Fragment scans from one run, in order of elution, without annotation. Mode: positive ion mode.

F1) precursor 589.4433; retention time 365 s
strong (>30%): 589.4437 361.2270
medium (5-30%): 503.2410 362.2306
weak (<5%): 587.4263 549.2841 176.0500 363.2349 333.1939 343.2154 504.2423

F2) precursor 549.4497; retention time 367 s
strong (>30%): 275.1870 193.1767 109.0732 147.0928
medium (5-30%): 123.0900 95.0554 303.2213 119.0582 257.1757 159.0945 276.1904 247.1925 173.1121 321.2345 105.0405 547.4239 107.0566 133.0762 121.0746 81.0377 145.0772 163.0900 547.3984 97.0716 547.3397 161.1110 229.1801 137.1066

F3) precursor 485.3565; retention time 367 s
strong (>30%): 485.3562
weak (<5%): 201.0354 105.0404 482.3375 181.0640 208.0446 95.0557 483.3381 202.0428 123.0904 123.0589 119.0560 377.1785 223.1152 219.0446 147.0946 205.0650 223.0782 133.0406 209.0984 229.1040 163.0905

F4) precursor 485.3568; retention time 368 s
strong (>30%): 485.3563
medium (5-30%): 201.0353
weak (<5%): 93.0404 208.0431 377.1839 483.3423 173.0388 163.0900 202.0432 259.1151 483.3787 109.0739 187.0519 95.0553 123.0914 217.0393 231.1172

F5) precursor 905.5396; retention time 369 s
strong (>30%): 627.2377 905.5356 567.2154 629.2354 626.2294 628.2369
medium (5-30%): 568.2171 569.2104 630.2390 432.2252 873.5449 903.6043 570.2127 903.4811 109.0728 215.1262 903.5452 903.6878
weak (<5%): 890.5558 449.3500

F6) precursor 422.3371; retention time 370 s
strong (>30%): 310.2059 198.0732
medium (5-30%): 422.3362 311.2095 199.0783

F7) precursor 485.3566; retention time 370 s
strong (>30%): 485.3565 201.0363
medium (5-30%): 173.0410 202.0378 483.3385
weak (<5%): 135.0928 107.0575 95.0579 147.0936 81.0383 163.0897 375.1980 123.0893 114.0982 319.1387 123.0157 423.3254 213.0705 159.0941 149.1092 161.1120 241.1051 283.2550 444.3205 219.1254 185.0723 482.4342 109.0730

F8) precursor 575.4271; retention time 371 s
strong (>30%): 575.4263
medium (5-30%): 347.2104 573.4113 349.2267 572.5845
weak (<5%): 573.6033 275.1868 348.2123 249.1336 345.1916 235.1163 573.1500 133.0769 105.0420 135.0573 572.4050 572.5306 123.0562 233.0965 145.0772 95.0191 535.2613 295.1580 193.1764 121.0725 97.0354 299.1855 295.1336

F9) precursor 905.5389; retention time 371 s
strong (>30%): 627.2357 905.5390 567.2149 628.2393
medium (5-30%): 629.2353 626.2294 569.2119 568.2203 630.2385 432.2214 889.5553 873.5564 433.2251
weak (<5%): 903.5751 485.3610 890.5520 902.5751 215.1276 871.5435 570.2250

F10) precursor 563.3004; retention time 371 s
strong (>30%): 563.2998
medium (5-30%): 535.2997 435.2499
weak (<5%): 536.3007 447.2136 433.2007 448.2177 436.2491 534.2569 561.4075 461.2281 507.2730 517.2587 434.2397 518.2651 448.2557 462.2271 537.2843 508.2821 537.3221 560.3975 250.0563 489.2567 219.0818 333.1985 449.2588 560.4388

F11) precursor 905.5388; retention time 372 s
strong (>30%): 627.2366 905.5388 567.2137 628.2383 626.2319 629.2341
medium (5-30%): 568.2155 569.2131 432.2234 630.2385 903.6295 873.5585 889.5507 903.5640 779.4388 215.1263
weak (<5%): 433.2264 570.2184 902.5585

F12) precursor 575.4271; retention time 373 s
strong (>30%): 575.4272
medium (5-30%): 347.2107 349.2258 573.4105
weak (<5%): 235.1138 572.5815 249.1343 348.2138 573.3708 298.0783 159.0928 299.1503 147.0913 573.4855 573.5963 133.0774 345.1974 105.0417 275.1868 95.0562 266.0526 131.0634 335.1336 350.2299 265.1227 109.0752 572.4529 119.0595

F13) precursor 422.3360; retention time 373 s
strong (>30%): 310.2054 198.0735 422.3355 311.2098
medium (5-30%): 199.0761

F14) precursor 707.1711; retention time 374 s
strong (>30%): 707.1700
medium (5-30%): 355.0614 357.0584 356.0614 704.6364 299.0513 223.0459 361.0169 705.6370 300.0512 359.0191 284.9961 373.0929 360.0219
weak (<5%): 301.0481 431.0815 358.0615 225.0274 286.9948 224.0472 371.0953 430.0845 343.0067 705.4900 705.5240 705.4429 167.0350 281.0369

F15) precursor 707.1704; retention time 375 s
strong (>30%): 707.1689
medium (5-30%): 357.0597 355.0617 299.0514 223.0467 356.0622 359.0198 284.9973 361.0180 301.0468 360.0230 431.0801 704.6359
weak (<5%): 300.0527 286.9956 373.0898 358.0597 705.6403 225.0431 371.0920 224.0484 73.0130 705.4792 429.0810 167.0331 341.0089 227.0257 283.0356

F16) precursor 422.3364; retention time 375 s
strong (>30%): 310.2058 198.0730 422.3341
medium (5-30%): 311.2094 149.0002 199.0770 114.1013

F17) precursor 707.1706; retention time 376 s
strong (>30%): 707.1694
medium (5-30%): 355.0602 357.0597 356.0617 223.0469 299.0503 361.0176 431.0808 301.0488 704.6362 286.9962 300.0522 360.0215 284.9978 705.6378
weak (<5%): 358.0605 373.0912 225.0405 359.0182 705.5269 224.0490 371.0925 285.9972 281.0396 343.0091 149.0227 372.0941 374.0916

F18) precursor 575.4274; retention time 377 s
strong (>30%): 575.4255 347.2094
medium (5-30%): 573.4141 572.6149 572.5766 573.6070 349.2270 348.2141 249.1310 249.0959 350.2279 572.4728 275.1882 107.0595 298.0782
weak (<5%): 345.1883 121.0734 573.5149 133.0770 109.0744 237.0951 572.3934 105.0417 95.0546 129.0436 235.1110 147.0953 181.0646

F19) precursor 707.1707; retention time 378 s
strong (>30%): 707.1697
medium (5-30%): 355.0623 357.0591 704.6335 356.0622 223.0479 361.0190 299.0504 359.0214 301.0487 431.0815 705.5280 705.6428 360.0207 284.9995 224.0476 373.0904 225.0434
weak (<5%): 358.0566 286.9958 300.0545 285.9964 73.0131 371.0939 167.0342 226.0269 362.0169 341.0117

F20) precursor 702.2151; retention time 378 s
strong (>30%): 355.0612 299.0504 223.0476 359.0202 356.0612
medium (5-30%): 284.9983 429.0832 357.0591 225.0280 371.0928 360.0219 341.0093 300.0519 699.6885 167.0340 281.0400 372.0942 224.0477 430.0847 361.0186 698.6819 297.0722 73.0128 285.9983 266.9861 149.0218 431.0804 700.6911

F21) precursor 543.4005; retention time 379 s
strong (>30%): 543.4006 315.1831
medium (5-30%): 317.1970 445.3249 316.1874 541.3839 540.5479 246.1091
weak (<5%): 446.3307 145.0793 540.3969 205.0987 109.0741 165.0721 121.0748 81.0375 271.1352 109.0360 541.5374

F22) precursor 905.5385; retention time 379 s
strong (>30%): 627.2374 905.5369 567.2148 628.2370 629.2331 626.2299
medium (5-30%): 569.2161 568.2209 630.2383 903.5765 903.6367 570.2217

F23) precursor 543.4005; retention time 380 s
strong (>30%): 543.3988 315.1827
medium (5-30%): 317.1968 445.3243 316.1850
weak (<5%): 446.3295 205.1008 541.3795 540.5439 541.4221 318.2023 235.1162 109.0735

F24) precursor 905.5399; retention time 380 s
strong (>30%): 627.2372 905.5383 567.2137 628.2369 629.2348 626.2302
medium (5-30%): 569.2123 568.2169 630.2405 570.2210

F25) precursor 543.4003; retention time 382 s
strong (>30%): 543.3996 315.1825
medium (5-30%): 317.1973 445.3217 205.1011 316.1853
weak (<5%): 541.3876 446.3278 541.4177 540.5429 318.2073 313.1693 131.0605 149.0748 107.0554 85.0713 525.4252 135.0922 419.2766

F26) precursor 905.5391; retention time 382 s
strong (>30%): 627.2360 905.5397 567.2153 628.2376 629.2360
medium (5-30%): 626.2296 569.2154 568.2170 630.2367 570.2200 903.6305
weak (<5%): 902.6467

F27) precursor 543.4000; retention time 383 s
strong (>30%): 543.4006 315.1823
medium (5-30%): 317.1977 445.3227 316.1865 205.1018 540.5389 541.3819
weak (<5%): 446.3282 121.0750 541.2952 133.0751 246.1101 318.1989 107.0572

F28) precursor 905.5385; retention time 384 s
strong (>30%): 627.2376 905.5377 567.2144 628.2362 629.2354 626.2299
medium (5-30%): 569.2153 568.2183 630.2393 589.4403 903.6168
weak (<5%): 570.2211

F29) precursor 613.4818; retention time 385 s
strong (>30%): 613.4817 335.2487
medium (5-30%): 261.2076 595.4701 147.0941 135.0924 337.2677 149.1095 133.0771 95.0545 159.0956 121.0747 109.0731 259.1903 175.1264 173.1114 596.4720 539.4493 521.4303 105.0408 333.2350 611.4324 389.2644 336.2508 145.0771 163.1263 119.0578 361.2234

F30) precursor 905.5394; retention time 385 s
strong (>30%): 627.2365 905.5376 567.2141 628.2379 626.2308 629.2352
medium (5-30%): 568.2177 569.2094 589.4415 630.2403 570.2186 903.6283 903.5611
weak (<5%): 590.4423

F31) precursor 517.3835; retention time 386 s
strong (>30%): 107.0184 177.0684 514.5336 239.0748 517.3854 515.5330
medium (5-30%): 289.1659 514.4592 195.0818 515.3622 515.4130 515.4519 193.1777 291.1786 221.0620 178.0707 207.0805 133.0770 173.1119 286.2048 81.0375 291.1450 108.0201 95.0543 131.0631 299.0505 123.0915 275.1898

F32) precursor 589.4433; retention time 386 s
strong (>30%): 589.4432
medium (5-30%): 361.2273
weak (<5%): 249.1317 363.2430 362.2304 263.1494 587.4277 343.2171

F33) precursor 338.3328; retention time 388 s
strong (>30%): 256.2490 135.0930 97.0705 338.3334 93.0396 121.0730 97.0347 95.0559 83.0537 149.1088 100.0458 109.0716 163.1248 91.0237 111.0557 74.0642 107.0577
medium (5-30%): 114.0622 128.0809 321.3069 100.0848 139.0888 156.1146 116.0438 81.0382 79.0209 83.0165 123.0909

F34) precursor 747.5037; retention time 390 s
strong (>30%): 747.5038
medium (5-30%): 469.2740 519.2924 552.5297
weak (<5%): 744.6645 745.5427 745.5096 285.2315 470.2737 744.7322 520.2885 745.6747 745.7322 553.5447 744.4645 744.5502 335.2481 105.0415 109.0734 157.0808 447.2904 211.1905 286.2642 285.2867 95.0555 121.0736 497.3069 173.1112

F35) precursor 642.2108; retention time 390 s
strong (>30%): 355.0609 237.0638 299.0509 284.9979 356.0621
medium (5-30%): 223.0461 359.0183 283.2502 238.0650 357.0596 371.0939 281.0387 225.0267 639.4598 300.0531 640.4511 239.0635 266.9874 640.5937 285.9978 429.0836 341.0091 311.2851 286.9962 372.0956 73.0136 297.0688 167.0340

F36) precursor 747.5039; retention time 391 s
strong (>30%): 747.5027
medium (5-30%): 469.2731 519.2878 470.2789
weak (<5%): 744.6686 745.4984 285.2336 520.2900 211.1898 744.7396 745.7400 745.6612 471.2787 552.5325 744.5332 105.0410 553.5332 744.4169 145.0780 447.2849 313.2606 491.2538 165.1068 286.2318 266.2749 179.0863

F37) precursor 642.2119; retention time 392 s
strong (>30%): 355.0615 237.0639 299.0502 284.9980 356.0621
medium (5-30%): 359.0195 223.0474 357.0595 371.0943 238.0654 225.0278 281.0396 285.9982 283.2506 300.0514 239.0706 266.9859 341.0093 640.4471 429.0833 640.5957 167.0349 301.0479 73.0130 297.0714 639.4575 303.0077 224.0491

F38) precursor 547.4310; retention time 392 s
strong (>30%): 547.4315 319.2140
medium (5-30%): 545.4150 320.2196 317.1977 275.1871 193.1755
weak (<5%): 123.0902 270.2295 95.0554 544.5748 303.2210 135.0927 142.9151 291.1842 109.0746 277.2029 321.2231 257.1754 121.0767 318.2036 171.0961 133.0761

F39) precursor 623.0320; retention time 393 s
strong (>30%): 623.0317 540.0040 477.9854 558.0148
medium (5-30%): 393.9644 475.9893 455.9827 413.9713 415.9656 331.9440 541.0067 351.9512 457.9787 289.9319
weak (<5%): 353.9462 287.9361 373.9581 269.9242 290.9158 291.9274 333.9401 395.9603 478.9825 329.9469

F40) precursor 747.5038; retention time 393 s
strong (>30%): 747.5034
medium (5-30%): 469.2735 519.2914
weak (<5%): 470.2773 285.2295 520.2922 744.7349 447.2890 744.6715 745.5071 745.7388 552.5324 211.1887 105.0420 745.6732 286.2347 471.2802 335.2494

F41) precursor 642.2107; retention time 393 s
strong (>30%): 355.0618 237.0641 299.0506 284.9980 356.0625
medium (5-30%): 359.0205 223.0473 357.0594 238.0653 371.0933 281.0387 225.0267 266.9862 300.0517 239.0760 341.0095 285.9988 429.0828 360.0193 301.0506 297.0708 167.0337 286.9977 224.0486
weak (<5%): 372.0935 361.0185 73.0130 373.0775

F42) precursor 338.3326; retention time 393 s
strong (>30%): 167.9726
medium (5-30%): 256.2483 135.0919 149.1119 169.9685 97.0726 338.3339 95.0555 100.0473 303.2935 168.9738 336.1688 83.0539
weak (<5%): 296.3214 97.0343 321.3070 163.1266

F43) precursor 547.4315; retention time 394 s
strong (>30%): 547.4307 319.2150
medium (5-30%): 545.4148 317.1976 320.2162
weak (<5%): 275.1878 123.0913 277.2042 193.1778 270.2292 544.5515 147.0944 95.0550 318.2020 105.0420 163.1266 119.0596 321.2231 121.0738

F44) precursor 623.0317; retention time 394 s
strong (>30%): 623.0313 540.0037 477.9849 558.0143
medium (5-30%): 393.9637 475.9892 455.9827 415.9661 413.9710 331.9447 541.0071 351.9511 457.9795 289.9311 353.9475
weak (<5%): 287.9355 291.9266 559.0181 333.9412 269.9250 373.9575 329.9484 290.9158 125.9654 478.9835 395.9577

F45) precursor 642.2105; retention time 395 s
strong (>30%): 355.0614 237.0639 299.0505 356.0627 284.9980
medium (5-30%): 359.0198 223.0473 238.0652 357.0608 225.0277 371.0931 281.0392 300.0511 429.0824 239.0735 266.9872 341.0091 285.9972 360.0210 73.0130 283.2510 301.0506 167.0340 286.9950 297.0710 372.0942
weak (<5%): 361.0173 149.0212

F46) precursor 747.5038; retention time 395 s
strong (>30%): 747.5037
medium (5-30%): 469.2739 519.2898
weak (<5%): 470.2800 745.5325 744.5333 744.7288 285.2323 744.6718 552.5380 745.7471 185.0213 520.2911 745.6603 95.0552 105.0420 374.2653 211.1913 447.2900 127.0122

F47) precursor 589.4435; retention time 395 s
strong (>30%): 589.4425
medium (5-30%): 361.2270 587.4271 355.0614 359.2113 363.2416 284.9981 362.2318 299.0500 375.2783
weak (<5%): 239.0796 333.1939 360.2118 586.4109 249.1296 263.1485 237.1315 586.6165 343.2145 587.6223 149.0223 356.0596 266.9862 167.0340 315.1854 418.9884 400.9793 73.0127

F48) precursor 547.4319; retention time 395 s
strong (>30%): 547.4310 319.2141
medium (5-30%): 545.4166 317.1973 320.2173 95.0558
weak (<5%): 275.1896 109.0723 161.1102 147.0943 145.0789 321.2247 159.0950 277.2035 119.0586 193.1766 105.0412 318.2041 269.2374

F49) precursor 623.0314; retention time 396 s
strong (>30%): 623.0313 540.0045 477.9857
medium (5-30%): 558.0146 393.9635 475.9895 455.9822 415.9665 413.9715 331.9445 541.0085 351.9514 289.9317 457.9807
weak (<5%): 353.9469 269.9245 291.9268 478.9816

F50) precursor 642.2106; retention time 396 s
strong (>30%): 355.0611 237.0640 299.0509 284.9980 356.0619
medium (5-30%): 223.0475 359.0191 357.0588 238.0650 371.0946 225.0269 300.0498 266.9861 281.0402 360.0221 285.9983 73.0125 283.2516 429.0836 239.0660 341.0081 167.0337 297.0711 373.0797 149.0212 303.0096 301.0483 361.0206

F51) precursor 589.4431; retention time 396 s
strong (>30%): 589.4420 587.4275 359.2110 363.2432
medium (5-30%): 361.2267 355.0611 284.9969 249.1325 299.0513 586.4152 263.1482 586.6249 360.2169 311.2482 239.0786 364.2463 362.2341
weak (<5%): 345.2288 266.9875 586.4747 135.0916 333.1942 149.0220 262.2402 121.0747 221.0701 315.1862

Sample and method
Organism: Lyngbya semiplena
Acquired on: impact HD
Setting: Panama
Material: cyanobacterial biomass
Extract: dichloromethane-methanol (2:1)
Study: Moorena bouillonii extracts
Tags: Cyanobacterium, Moorena bouillonii
